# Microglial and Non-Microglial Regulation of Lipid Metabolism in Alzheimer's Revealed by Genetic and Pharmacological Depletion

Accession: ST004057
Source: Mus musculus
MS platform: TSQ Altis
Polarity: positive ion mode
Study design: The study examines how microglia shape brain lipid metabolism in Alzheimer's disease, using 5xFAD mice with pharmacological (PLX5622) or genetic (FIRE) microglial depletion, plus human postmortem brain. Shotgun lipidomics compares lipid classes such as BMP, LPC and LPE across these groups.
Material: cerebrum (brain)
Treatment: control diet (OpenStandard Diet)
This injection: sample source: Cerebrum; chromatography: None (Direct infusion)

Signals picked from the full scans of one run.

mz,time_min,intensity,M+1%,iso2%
961.5,5.26,8.0e5,75,-
829.5,5.26,7.9e5,-,-
888.6,5.26,7.9e5,-,-
869.7,5.26,7.6e5,-,-
925.6,5.26,7.6e5,75,-
915.7,5.26,7.3e5,57,-
828.5,5.26,7.3e5,-,-
929.7,5.26,7.2e5,64,-
980.5,5.26,7.1e5,68,-
870.5,5.26,6.9e5,-,-
947.8,5.26,6.6e5,72,-
917.6,5.26,6.4e5,-,-
901.5,5.26,6.3e5,-,-
914.8,5.26,6.3e5,-,-
902.6,5.26,6.1e5,89,-
945.6,5.26,5.8e5,90,-
904.6,5.26,5.7e5,-,-
936.5,5.26,5.3e5,-,-
934.8,5.26,5.2e5,-,-
997.6,5.26,5.2e5,81,-
900.6,5.26,5.1e5,-,-
935.7,5.26,5.0e5,-,-
954.6,5.26,4.9e5,-,-
943.4,5.26,4.8e5,76,-
955.4,5.26,4.8e5,85,-
942.5,5.26,4.7e5,-,-
951.3,5.26,4.1e5,-,-
989.4,5.26,4.0e5,-,-
975.4,5.26,3.8e5,-,-
967.5,5.26,3.6e5,-,-
974.7,5.26,3.3e5,-,-
747.5,5.28,2.2e6,-,-
800.6,5.28,1.2e6,73,-
821.4,5.28,7.7e5,-,-
953.6,5.28,4.0e5,-,-
939.6,5.28,3.7e5,84,-
994.4,5.28,2.7e5,-,-
694.5,5.29,1.7e6,-,-
729.5,5.29,5.7e5,-,-
758.6,5.30,9.2e5,-,-
